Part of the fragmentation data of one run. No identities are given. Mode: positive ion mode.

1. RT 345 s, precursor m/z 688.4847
abundant [over 50%]: m/z 117.086	175.132	186.122	215.142	273.186
less abundant [10 to 50%]: m/z 99.077	108.082	115.073	157.097	157.120	217.178	233.174	244.166	302.206	331.212	445.278	447.290	505.335	563.378	621.412	663.443	679.462	685.460	685.969	686.454	686.486	686.539	688.489

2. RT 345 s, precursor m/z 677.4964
abundant [over 50%]: m/z 108.082	117.087	175.131	233.174	365.134	675.449
less abundant [10 to 50%]: m/z 81.023	87.037	99.072	101.090	115.072	135.096	137.103	157.107	166.124	176.133	195.146	204.153	244.163	258.165	262.190	291.215	311.285	337.102	366.136	447.303	674.489	675.531

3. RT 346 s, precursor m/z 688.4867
abundant [over 50%]: m/z 117.087	175.129	186.122	215.144	244.166
less abundant [10 to 50%]: m/z 81.025	99.075	115.070	133.076	157.098	157.120	206.139	233.165	273.186	291.207	302.202	331.216	389.255	447.293	505.334	563.378	564.382	621.413	679.470	685.438	685.504	686.455	686.954

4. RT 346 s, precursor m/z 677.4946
abundant [over 50%]: m/z 117.086	175.131	233.173
less abundant [10 to 50%]: m/z 99.074	101.089	108.081	115.071	137.102	146.109	159.134	166.125	176.132	195.147	204.153	262.198	291.215	337.105	349.259	365.136	425.307	674.481	675.480
low abundance [up to 10%]: m/z 87.040	118.087	157.101	177.111	215.164	244.156

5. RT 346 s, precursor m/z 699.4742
abundant [over 50%]: m/z 699.475
low abundance [up to 10%]: m/z 81.023	99.075	117.088	133.080	157.105	159.136	175.131	176.133	186.121	215.143	227.198	244.166	273.181	302.208	311.296	389.254	505.332	509.376	563.371	621.419	679.476	696.442	696.785	697.002	697.428	697.479	697.513

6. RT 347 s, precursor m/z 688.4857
abundant [over 50%]: m/z 686.452	686.955
less abundant [10 to 50%]: m/z 81.025	99.076	101.091	115.070	117.087	157.100	175.131	186.121	215.142	233.173	244.164	273.188	302.204	389.251	447.292	505.336
low abundance [up to 10%]: m/z 185.115	206.138	331.209	503.319	563.373	621.418	680.460	685.449	685.480	688.483

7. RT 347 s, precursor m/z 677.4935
abundant [over 50%]: m/z 108.082	117.086	175.130	233.173
less abundant [10 to 50%]: m/z 87.037	99.077	101.090	115.070	137.103	157.117	159.137	166.125	195.145	204.152	262.196	291.215	291.716	309.229	337.104	349.257	365.133	425.315	675.451	675.483
low abundance [up to 10%]: m/z 234.176	367.270	483.354	674.485

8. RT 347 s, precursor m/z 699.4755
abundant [over 50%]: m/z 699.476
low abundance [up to 10%]: m/z 89.057	101.091	133.079	159.133	175.128	177.111	186.120	188.100	215.142	217.177	233.174	244.167	273.187	291.220	302.207	331.216	380.275	476.351	564.383	621.432	679.465	687.490	696.458	696.996	697.112	697.511

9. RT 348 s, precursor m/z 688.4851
abundant [over 50%]: m/z 686.451	686.953
less abundant [10 to 50%]: m/z 117.086	175.130	186.122	215.144	244.164
low abundance [up to 10%]: m/z 99.076	115.069	157.101	157.117	185.112	206.138	214.138	233.173	273.188	302.204	302.709	313.197	331.208	389.249	447.296	503.322	505.332	563.376	621.416	679.463	685.470

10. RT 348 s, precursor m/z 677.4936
abundant [over 50%]: m/z 117.087	175.130	233.174
less abundant [10 to 50%]: m/z 99.074	101.091	108.079	115.072	137.103	157.116	166.125	195.146	204.153	262.196	291.218	337.103	349.260	365.134	367.269	425.307	675.466
low abundance [up to 10%]: m/z 87.038	146.108	159.134	215.162	231.161	309.223	674.461	675.434

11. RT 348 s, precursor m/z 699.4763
abundant [over 50%]: m/z 699.475
low abundance [up to 10%]: m/z 87.075	89.054	117.087	133.085	159.135	175.132	177.109	186.123	203.141	215.145	217.180	236.166	273.187	389.264	505.313	561.398	621.420	641.454	688.487	691.964	696.450	696.493	696.538	696.997	697.144	697.479	697.548

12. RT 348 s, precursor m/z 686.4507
abundant [over 50%]: m/z 686.450
less abundant [10 to 50%]: m/z 115.070	117.086	175.128	186.122	215.145	233.172	244.163	273.185	302.208	389.252	447.293	505.336
low abundance [up to 10%]: m/z 81.025	99.076	157.100	177.110	185.114	214.134	313.199	331.209	506.344	563.374	619.403	621.422	679.460	683.974	684.474

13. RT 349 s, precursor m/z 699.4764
abundant [over 50%]: m/z 699.477
low abundance [up to 10%]: m/z 81.027	87.039	89.052	99.074	101.091	117.085	127.147	133.085	157.095	159.138	160.139	175.129	186.122	215.146	218.191	302.208	389.253	447.294	505.336	563.378	616.957	696.421	696.484	696.991	697.417	697.506	697.564

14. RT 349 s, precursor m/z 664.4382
abundant [over 50%]: m/z 664.438
less abundant [10 to 50%]: m/z 662.450
low abundance [up to 10%]: m/z 87.039	89.053	99.074	115.071	117.086	133.082	166.091	166.125	175.131	177.107	188.101	195.147	210.113	221.138	233.178	351.223	380.256	381.258	407.303	438.286	438.782	653.445	653.945	660.963	661.486	661.958

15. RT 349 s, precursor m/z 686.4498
abundant [over 50%]: m/z 686.449
less abundant [10 to 50%]: m/z 99.075	115.070	117.087	133.082	157.100	157.117	175.132	185.114	186.120	214.135	215.142	243.157	244.162	273.186	302.208	331.219	389.253	447.297	505.338	563.374	621.420	679.467	683.966	684.448
low abundance [up to 10%]: m/z 159.135	445.283	503.322

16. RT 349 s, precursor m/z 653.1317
abundant [over 50%]: m/z 108.081	117.086	137.103	166.126	337.105
less abundant [10 to 50%]: m/z 87.039	89.055	99.075	101.055	115.070	157.120	175.130	195.143	195.802	204.148	206.137	215.145	233.172	253.189	279.198	338.115	389.250	447.294	505.332	621.411	649.446	650.413	651.470

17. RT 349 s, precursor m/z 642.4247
abundant [over 50%]: m/z 642.424
less abundant [10 to 50%]: m/z 108.080	117.086	175.130
low abundance [up to 10%]: m/z 87.038	99.075	115.071	118.087	133.083	137.103	157.122	166.124	177.108	195.148	204.152	217.180	233.173	325.194	349.259	425.310	475.288	483.358	631.429	639.420	639.467	639.500	639.951	640.447

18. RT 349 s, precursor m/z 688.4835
abundant [over 50%]: m/z 686.451	686.952
less abundant [10 to 50%]: m/z 81.024	99.075	101.091	115.070	117.085	157.100	175.130	185.114	186.122	214.140	215.141	233.169	243.156	244.164	272.181	273.187	302.211	387.235	389.258	447.289	505.338	563.370	621.421	679.465	685.452	685.951

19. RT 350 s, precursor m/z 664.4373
abundant [over 50%]: m/z 664.437
less abundant [10 to 50%]: m/z 117.087	175.131	662.453
low abundance [up to 10%]: m/z 81.033	87.040	89.056	101.095	108.082	137.100	166.123	215.146	232.123	233.175	306.880	349.257	380.747	407.298	439.294	447.291	467.305	496.336	497.337	660.468	660.967	661.448	661.481	661.957

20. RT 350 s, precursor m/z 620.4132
abundant [over 50%]: m/z 620.411
less abundant [10 to 50%]: m/z 477.988	540.006
low abundance [up to 10%]: m/z 133.081	245.929	247.931	269.939	287.946	288.932	289.943	290.928	309.950	331.953	349.974	351.963	393.969	413.978	415.975	455.985	457.985	475.990	478.985	541.000	558.017	609.416	617.451	617.933	618.435

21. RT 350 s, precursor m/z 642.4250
abundant [over 50%]: m/z 642.424
less abundant [10 to 50%]: m/z 108.080	117.085	175.132
low abundance [up to 10%]: m/z 87.036	89.057	99.077	101.052	101.092	115.070	116.073	133.079	137.101	157.119	166.088	166.126	177.107	204.155	233.173	291.214	325.204	425.306	609.418	609.937	639.442	639.511	639.946	640.457

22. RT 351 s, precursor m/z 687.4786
abundant [over 50%]: m/z 684.451	684.951	685.459
less abundant [10 to 50%]: m/z 81.025	99.075	101.091	115.070	117.086	157.120	175.130	185.113	186.121	214.137	215.140	231.159	233.174	243.159	244.164	272.177	273.185	387.236	445.280	447.292	505.332	561.357	621.415	685.960
low abundance [up to 10%]: m/z 331.239

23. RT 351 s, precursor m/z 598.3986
abundant [over 50%]: m/z 598.399
low abundance [up to 10%]: m/z 89.058	97.094	111.070	133.081	155.101	157.124	162.906	166.088	175.133	177.106	253.286	314.238	360.256	386.378	423.363	461.270	573.335	580.530	587.395	587.426	587.913	595.416	595.492	595.918	596.366	596.420	596.492

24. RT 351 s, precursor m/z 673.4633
abundant [over 50%]: m/z 87.038	117.086	175.130	200.120	233.172	671.466
less abundant [10 to 50%]: m/z 81.025	99.073	108.082	115.072	133.083	137.104	157.119	166.127	203.125	204.152	215.146	229.140	258.161	259.852	287.189	291.216	365.131	389.246	505.334	564.381	670.465	671.775

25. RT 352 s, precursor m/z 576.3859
abundant [over 50%]: m/z 576.386
low abundance [up to 10%]: m/z 89.053	95.047	131.081	133.082	175.119	175.145	177.107	210.116	221.139	232.125	245.228	261.122	263.234	299.264	337.107	358.267	427.359	490.054	495.282	500.932	503.308	543.374	565.389	565.895	573.421	573.911	574.401

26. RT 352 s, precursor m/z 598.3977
abundant [over 50%]: m/z 598.397
low abundance [up to 10%]: m/z 89.054	101.091	108.080	117.086	133.083	166.084	177.108	188.101	211.116	247.167	276.166	279.230	301.284	329.345	390.252	423.358	439.269	440.360	463.257	515.387	579.427	594.923	595.466	595.910	596.357	596.413	596.492

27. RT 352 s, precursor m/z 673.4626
abundant [over 50%]: m/z 87.038	117.086	200.119	671.488
less abundant [10 to 50%]: m/z 81.025	99.075	101.090	108.078	115.073	133.079	137.105	159.136	166.129	175.127	186.123	203.127	206.136	215.145	233.172	244.160	258.161	261.166	349.260	365.152	505.333	621.410	670.448	670.524

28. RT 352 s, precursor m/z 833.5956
abundant [over 50%]: m/z 833.595
low abundance [up to 10%]: m/z 101.097	117.089	133.084	159.137	169.961	171.129	217.178	221.138	227.199	233.179	255.191	255.229	294.206	309.278	337.116	363.910	365.139	407.180	538.930	746.484	746.981	795.546	829.552	829.638	830.609	831.570	832.053

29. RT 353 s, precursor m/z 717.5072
abundant [over 50%]: m/z 117.086	175.129	186.121	215.143	233.175	244.166	273.186	331.224	715.492
less abundant [10 to 50%]: m/z 99.073	115.072	133.084	157.122	159.135	234.174	255.156	302.207	302.710	349.253	389.252	447.295	505.330	563.376	621.420	679.461	713.473	713.783	714.456

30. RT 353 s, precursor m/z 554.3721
abundant [over 50%]: m/z 554.374
less abundant [10 to 50%]: m/z 551.634
low abundance [up to 10%]: m/z 89.055	90.057	91.073	113.132	117.085	133.081	177.107	185.151	197.088	210.114	277.213	278.216	289.172	295.223	381.355	456.383	476.826	543.382	551.334	551.386	551.413	552.307	552.407	552.643	552.662	552.849

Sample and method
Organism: Homo sapiens
MS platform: maXis
This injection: clinical group: healthy; material: skin
Study: DrugMetabolism
Keywords: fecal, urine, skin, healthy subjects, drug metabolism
